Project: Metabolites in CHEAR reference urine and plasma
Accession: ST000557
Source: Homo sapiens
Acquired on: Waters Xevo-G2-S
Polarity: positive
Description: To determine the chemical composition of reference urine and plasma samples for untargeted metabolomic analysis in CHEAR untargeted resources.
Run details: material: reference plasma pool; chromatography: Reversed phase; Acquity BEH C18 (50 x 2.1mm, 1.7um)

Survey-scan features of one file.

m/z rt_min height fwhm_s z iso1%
1135.576 0.11 2.2e2 9 - -
585.050 0.16 5.9e2 6 - -
316.910 0.16 2.0e2 6 - -
275.054 0.18 1.1e3 20 - -
392.810 0.18 4.9e2 6 - -
1155.518 0.20 6.9e2 7 - -
287.887 0.20 6.6e2 6 - -
195.036 0.20 2.7e2 7 - -
494.807 0.20 2.4e2 9 - -
186.956 0.21 1.5e3 4 - -
580.269 0.21 1.2e3 9 - -
594.237 0.21 8.6e2 6 - -
556.222 0.21 6.7e2 7 - -
556.197 0.21 6.3e2 9 - -
397.185 0.21 5.5e2 8 - -
547.088 0.21 2.2e2 7 - -
600.240 0.28 1.1e3 11 1 39
1177.498 0.28 6.6e2 8 1 54
1155.506 0.28 4.6e2 9 1 105
150.113 0.30 4.8e2 13 - -
114.067 0.32 8.2e2 4 - -
198.863 0.32 6.9e2 8 - -
550.611 0.32 3.9e2 6 - -
137.109 0.34 1.2e3 3 - -
432.694 0.34 1.1e3 4 - -
98.097 0.34 8.7e2 4 - -
314.779 0.34 7.5e2 7 - -
100.076 0.34 7.5e2 3 - -
174.113 0.34 7.3e2 9 - -
152.107 0.34 7.1e2 3 - -
490.652 0.34 6.7e2 5 - -
312.780 0.34 6.5e2 7 - -
393.209 0.34 6.5e2 6 - -
229.153 0.34 5.8e2 7 - -
305.153 0.34 5.5e2 4 - -
782.442 0.34 4.9e2 5 - -
396.878 0.34 3.0e2 7 - -
492.651 0.34 2.9e2 4 - -
256.821 0.35 1.6e3 5 - -
236.999 0.35 1.6e3 9 - -
258.980 0.35 1.1e3 7 - -
254.824 0.35 1.1e3 7 - -
316.776 0.35 7.8e2 6 - -
338.920 0.35 6.7e2 6 - -
258.818 0.35 6.6e2 6 - -
370.741 0.35 4.6e2 6 - -
97.065 0.35 4.5e2 10 - -
434.691 0.35 4.3e2 6 - -
548.612 0.35 4.1e2 5 - -
784.440 0.35 3.6e2 8 - -
565.849 0.35 3.3e2 13 - -
390.710 0.35 3.1e2 7 - -
82.947 0.35 1.8e2 6 - -
157.083 0.37 5.7e2 10 - -
1114.560 0.37 4.3e2 17 - -
142.948 0.37 3.2e2 6 - -
559.298 0.37 2.7e2 9 - -
1155.542 0.37 2.7e2 11 - -
797.677 0.37 1.9e2 4 - -
111.044 0.39 6.6e2 8 - -
254.071 0.39 5.5e2 8 - -
80.949 0.39 4.7e2 7 - -
755.670 0.39 2.9e2 6 - -
547.097 0.39 1.9e2 9 - -
1135.535 0.40 1.0e3 7 - -
594.228 0.40 9.2e2 16 - -
575.246 0.40 5.4e2 5 - -
623.806 0.40 4.5e2 8 - -
621.815 0.40 4.0e2 8 - -
625.800 0.40 3.4e2 8 - -
201.957 0.40 2.1e2 8 - -
155.006 0.42 3.1e2 9 - -
507.891 0.44 8.0e2 10 - -
192.164 0.44 4.7e2 10 - -
116.050 0.44 4.6e2 14 - -
525.114 0.44 3.2e2 13 - -
625.965 0.44 2.7e2 9 - -
567.845 0.44 2.4e2 7 - -
447.932 0.46 1.4e3 15 - -
505.892 0.46 1.1e3 10 - -
193.944 0.46 6.0e2 11 - -
563.847 0.46 5.4e2 11 - -
507.883 0.46 5.2e2 8 - -
1155.524 0.46 5.0e2 7 - -
1149.492 0.46 4.4e2 20 1 71
383.963 0.46 4.0e2 8 - -
189.972 0.46 3.4e2 10 - -
557.220 0.46 2.9e2 10 - -
449.917 0.46 2.6e2 10 - -
188.106 0.46 2.3e2 7 - -
647.946 0.46 2.0e2 11 - -
193.941 0.48 5.5e2 10 - -
297.615 0.48 3.4e2 13 - -
107.045 0.48 2.6e2 16 - -
174.956 0.48 2.4e2 12 - -
872.877 0.49 3.7e2 5 - -
603.983 0.49 3.6e2 6 - -
136.065 0.49 3.4e2 9 - -
560.022 0.49 2.9e2 6 - -
529.895 0.49 2.4e2 6 - -
185.066 0.49 2.4e2 12 - -
509.934 0.49 2.1e2 9 - -
153.051 0.49 1.7e2 8 - -
756.957 0.51 1.3e3 11 1 27
403.968 0.51 1.1e3 8 - -
405.950 0.51 6.0e2 7 - -
735.973 0.51 4.9e2 20 - -
668.981 0.51 4.6e2 7 - -
463.905 0.51 3.5e2 11 - -
582.000 0.51 3.2e2 13 - -
437.013 0.53 7.8e2 12 - -
585.054 0.53 5.1e2 10 - -
405.969 0.53 3.5e2 10 - -
173.079 0.53 2.6e2 8 - -
732.976 0.53 2.4e2 8 - -
368.988 0.54 6.3e2 12 - -
382.990 0.54 4.5e2 14 - -
238.051 0.54 4.4e2 9 - -
1177.513 0.54 3.4e2 9 - -
551.485 0.54 2.8e2 12 - -
391.987 0.54 2.5e2 9 - -
754.964 0.54 2.1e2 9 - -
324.001 0.56 1.7e3 25 - -
175.977 0.56 1.4e3 13 - -
203.971 0.56 1.3e3 13 - -
390.976 0.56 5.8e2 13 - -
254.068 0.56 5.2e2 12 - -
556.194 0.56 3.7e2 7 - -
222.114 0.56 3.5e2 10 - -
465.967 0.56 2.7e2 6 - -
202.047 0.56 2.6e2 17 - -
1111.469 0.56 1.7e2 5 - -
447.927 0.58 7.3e2 4 - -
161.011 0.58 4.5e2 23 - -
1079.989 0.58 3.2e2 11 - -
465.176 0.58 2.8e2 9 - -
141.985 0.58 1.9e2 10 - -
441.015 0.60 4.3e2 17 - -
200.001 0.60 4.0e2 21 - -
441.963 0.60 3.6e2 5 - -
311.996 0.60 3.5e2 8 - -
731.964 0.60 2.7e2 5 - -
1177.486 0.60 2.5e2 13 - -
767.938 0.60 2.1e2 8 - -
344.014 0.62 1.3e3 19 1 14
312.009 0.62 9.9e2 14 - -
711.001 0.62 6.2e2 10 - -
669.004 0.62 5.5e2 21 - -
303.020 0.62 4.9e2 12 - -
750.942 0.62 3.1e2 9 - -
186.981 0.62 2.5e2 10 - -
810.972 0.62 2.5e2 5 - -
734.977 0.63 1.7e3 18 - -
383.983 0.63 9.9e2 20 - -
345.978 0.63 7.2e2 5 - -
646.997 0.63 5.3e2 9 - -
556.215 0.63 4.7e2 13 - -
406.042 0.63 3.6e2 6 - -
1114.589 0.63 1.8e2 8 - -
258.030 0.65 8.5e2 11 - -
177.087 0.65 8.2e2 11 - -
254.075 0.65 5.4e2 6 - -
1005.092 0.65 4.7e2 7 - -
702.014 0.65 4.1e2 10 - -
723.987 0.65 3.4e2 8 - -
736.983 0.65 3.3e2 4 - -
506.014 0.65 3.2e2 14 - -
1036.022 0.67 4.9e2 8 - -
1102.965 0.67 3.5e2 8 - -
300.025 0.67 3.3e2 13 - -
299.106 0.68 1.5e3 9 - -
682.064 0.68 9.4e2 6 1 56
983.103 0.68 6.2e2 7 - -
689.015 0.68 5.3e2 11 - -
694.019 0.68 4.3e2 4 - -
247.093 0.68 3.8e2 6 - -
602.067 0.68 3.6e2 8 - -
1021.051 0.68 3.5e2 4 - -
274.997 0.68 2.8e2 19 - -
365.997 0.68 2.7e2 12 - -
116.048 0.68 2.4e2 9 - -
758.959 0.68 1.9e2 10 - -
660.083 0.70 1.7e3 7 1 28
708.038 0.70 1.4e3 12 - -
676.049 0.70 1.4e3 8 - -
647.024 0.70 1.3e3 13 - -
714.006 0.70 9.1e2 7 - -
580.095 0.70 6.5e2 8 - -
353.028 0.70 6.5e2 11 - -
1057.993 0.70 5.0e2 11 - -
488.001 0.70 4.0e2 11 - -
623.135 0.70 4.0e2 6 - -
693.034 0.70 3.7e2 8 - -
337.062 0.72 1.5e3 10 - -
324.004 0.72 1.2e3 12 - -
303.025 0.72 6.8e2 5 - -
602.079 0.72 5.8e2 6 - -
189.089 0.72 4.4e2 8 - -
709.032 0.72 3.5e2 6 - -
695.026 0.72 3.4e2 5 - -
355.014 0.72 3.2e2 6 - -
257.075 0.74 1.4e3 11 - -
720.016 0.74 4.6e2 11 - -
288.003 0.74 4.4e2 8 - -
345.969 0.74 4.0e2 8 - -
486.962 0.74 3.2e2 16 - -
715.985 0.74 2.8e2 7 - -
1112.542 0.76 1.7e3 7 - -
143.002 0.76 1.4e3 27 - -
698.037 0.76 7.5e2 6 - -
359.045 0.76 4.4e2 9 - -
489.995 0.76 3.2e2 10 - -
199.179 0.76 2.8e2 9 - -
161.015 0.77 4.8e2 18 - -
442.973 0.77 3.2e2 20 - -
325.004 0.77 2.8e2 7 - -
344.023 0.79 3.4e2 6 - -
600.232 0.79 2.3e2 9 - -
203.972 0.81 9.9e2 13 - -
195.039 0.81 5.4e2 7 - -
441.967 0.81 3.2e2 12 - -
203.035 0.81 2.8e2 11 - -
123.056 0.81 2.7e2 20 - -
136.078 0.81 2.7e2 6 - -
538.266 0.81 2.3e2 5 - -
312.005 0.82 1.0e3 10 1 22
184.029 0.82 9.8e2 16 - -
175.977 0.82 9.6e2 13 - -
189.992 0.82 5.7e2 4 - -
98.985 0.82 1.8e2 18 - -
1134.510 0.84 9.2e2 4 - -
559.285 0.84 4.9e2 29 - -
1155.510 0.84 3.9e2 11 - -
124.040 0.84 3.7e2 59 - -
306.894 0.84 3.3e2 22 - -
1111.480 0.84 2.9e2 9 - -
255.947 0.84 1.5e2 6 - -
1114.562 0.86 4.2e2 12 - -
556.336 0.86 4.0e2 16 - -
159.971 0.86 4.0e2 12 - -
595.231 0.86 3.5e2 16 - -
195.120 0.86 2.7e2 13 - -
222.115 0.88 4.5e2 12 - -
276.048 0.88 3.5e2 42 - -
389.978 0.88 3.3e2 16 - -
585.067 0.88 2.3e2 7 - -
525.111 0.90 3.4e2 9 - -
189.996 0.91 3.6e2 7 - -
144.102 0.91 2.9e2 15 - -
174.113 0.91 2.5e2 18 - -
547.093 0.91 1.9e2 15 - -
320.901 0.91 1.6e2 6 - -
194.117 0.93 8.5e2 10 - -
119.091 0.93 2.6e2 13 - -
275.886 0.93 2.0e2 7 - -
601.248 0.93 1.8e2 7 - -
254.069 0.95 5.0e2 18 - -
220.933 0.95 2.8e2 8 - -
178.126 0.95 2.0e2 5 - -
1111.443 0.95 1.7e2 6 - -
141.984 0.96 4.4e2 29 - -
287.890 0.96 4.1e2 34 - -
293.858 0.96 3.6e2 10 - -
1134.481 0.96 3.4e2 8 - -
304.892 0.96 3.2e2 8 - -
1135.576 0.98 2.0e2 5 - -
594.240 1.00 5.1e2 5 - -
186.953 1.00 4.7e2 11 - -
186.983 1.00 4.1e2 17 - -
221.022 1.00 3.7e2 17 - -
222.119 1.00 2.4e2 8 - -
100.076 1.00 2.4e2 30 - -
603.021 1.00 1.4e2 6 - -
194.110 1.02 5.1e2 10 - -
135.992 1.02 2.7e2 7 - -
308.887 1.02 1.8e2 10 - -
145.077 1.02 1.6e2 16 - -
225.917 1.02 1.5e2 9 - -
585.060 1.04 3.8e2 17 - -
304.897 1.04 3.4e2 9 - -
288.919 1.04 3.2e2 7 - -
160.966 1.04 3.0e2 10 - -
130.965 1.04 2.0e2 8 - -
1157.489 1.04 1.9e2 11 - -
397.186 1.05 3.9e2 18 - -
96.962 1.05 3.6e2 18 - -
201.993 1.05 2.6e2 13 - -
154.992 1.05 2.4e2 6 - -
123.057 1.05 2.2e2 13 - -
141.986 1.05 2.1e2 7 - -
295.855 1.05 1.4e2 7 - -
1113.539 1.07 1.3e3 20 - -
569.076 1.07 4.3e2 20 - -
1177.498 1.07 3.3e2 26 - -
149.060 1.07 2.6e2 19 - -
176.973 1.07 2.3e2 10 - -
205.965 1.09 3.5e2 14 - -
525.118 1.09 2.3e2 11 - -
214.919 1.09 2.1e2 18 - -
170.983 1.09 1.8e2 7 - -
237.045 1.10 1.2e3 9 - -
268.065 1.10 3.2e2 7 - -
322.884 1.10 2.7e2 7 - -
167.013 1.12 1.4e3 26 - -
186.957 1.12 9.2e2 20 - -
303.884 1.12 7.6e2 16 - -
135.994 1.12 4.0e2 8 - -
1114.547 1.12 3.7e2 7 - -
114.973 1.12 3.4e2 35 - -
201.990 1.12 3.3e2 9 - -
171.992 1.12 2.7e2 14 - -
253.912 1.12 2.7e2 8 - -
312.008 1.14 1.3e3 32 - -
159.971 1.14 4.6e2 18 - -
278.892 1.14 3.6e2 20 - -
140.070 1.14 2.7e2 19 - -
141.959 1.16 1.2e3 38 1 15
600.242 1.16 6.6e2 65 - -
236.940 1.16 5.1e2 26 - -
130.066 1.16 4.9e2 18 - -
301.075 1.16 3.2e2 17 - -
293.856 1.16 3.1e2 13 - -
1178.485 1.16 2.6e2 17 - -
119.089 1.16 2.5e2 14 - -
280.097 1.18 1.0e3 29 - -
172.957 1.18 6.6e2 39 - -
171.149 1.18 6.4e2 38 - -
585.051 1.18 5.7e2 17 - -
236.943 1.18 4.7e2 11 - -
1136.548 1.18 3.5e2 23 - -
199.183 1.18 3.0e2 26 - -
96.963 1.18 2.7e2 11 - -
858.104 1.18 2.1e2 8 - -
182.962 1.18 2.1e2 23 - -
290.051 1.18 1.9e2 11 - -
174.955 1.19 5.0e2 19 - -
171.154 1.19 4.5e2 11 - -
322.888 1.19 3.5e2 10 - -
188.104 1.19 3.4e2 11 - -
138.991 1.19 2.8e2 25 - -
178.124 1.21 1.1e3 19 - -
580.261 1.21 9.4e2 9 - -
337.108 1.21 4.8e2 9 - -
1155.515 1.21 4.8e2 16 - -
221.018 1.21 4.8e2 15 - -
195.035 1.21 4.3e2 15 - -
559.289 1.21 4.0e2 7 - -
177.968 1.21 3.5e2 20 - -
1150.513 1.21 2.8e2 11 - -
1178.506 1.21 2.5e2 28 - -
296.860 1.21 1.8e2 4 - -
329.978 1.21 1.7e2 6 - -
279.036 1.23 5.2e2 10 - -
600.234 1.23 5.0e2 8 - -
465.178 1.23 3.8e2 10 - -
194.119 1.24 1.4e3 37 - -
575.250 1.24 4.8e2 4 2 54
220.936 1.24 2.3e2 15 - -
143.998 1.26 4.8e2 21 - -
221.022 1.26 4.7e2 20 - -
524.094 1.26 4.2e2 6 - -
275.039 1.26 2.7e2 11 - -
195.123 1.28 3.7e2 15 - -
613.068 1.28 3.0e2 8 - -
139.989 1.30 1.2e3 32 - -
270.036 1.33 6.3e2 14 - -
546.172 1.33 6.0e2 5 - -
144.992 1.33 4.7e2 14 - -
596.060 1.33 4.2e2 11 - -
130.968 1.33 3.7e2 21 - -
443.140 1.35 7.9e2 15 - -
1113.575 1.35 7.0e2 8 - -
289.018 1.35 5.2e2 12 - -
297.036 1.35 4.0e2 5 - -
158.003 1.35 2.4e2 5 - -
443.146 1.37 6.9e2 13 - -
595.054 1.37 4.9e2 7 - -
539.070 1.37 4.1e2 8 - -
340.959 1.37 3.5e2 8 - -
407.049 1.37 3.4e2 4 - -
388.040 1.38 7.5e2 10 - -
521.077 1.38 6.3e2 9 - -
405.129 1.38 5.7e2 9 - -
545.076 1.38 5.4e2 12 - -
390.040 1.38 5.3e2 10 - -
625.985 1.38 4.7e2 5 - -
396.989 1.38 3.9e2 5 - -
377.049 1.38 3.3e2 7 - -
500.105 1.40 1.3e3 8 - -
268.064 1.40 6.1e2 14 - -
828.069 1.40 5.8e2 4 - -
336.021 1.40 5.3e2 8 - -
403.548 1.40 4.6e2 7 - -
376.097 1.40 4.0e2 11 - -
395.564 1.42 1.2e3 8 - -
597.051 1.42 6.5e2 5 - -
419.142 1.42 6.0e2 11 - -
649.636 1.42 5.0e2 5 - -
572.037 1.42 4.7e2 9 - -
834.099 1.42 4.4e2 7 - -
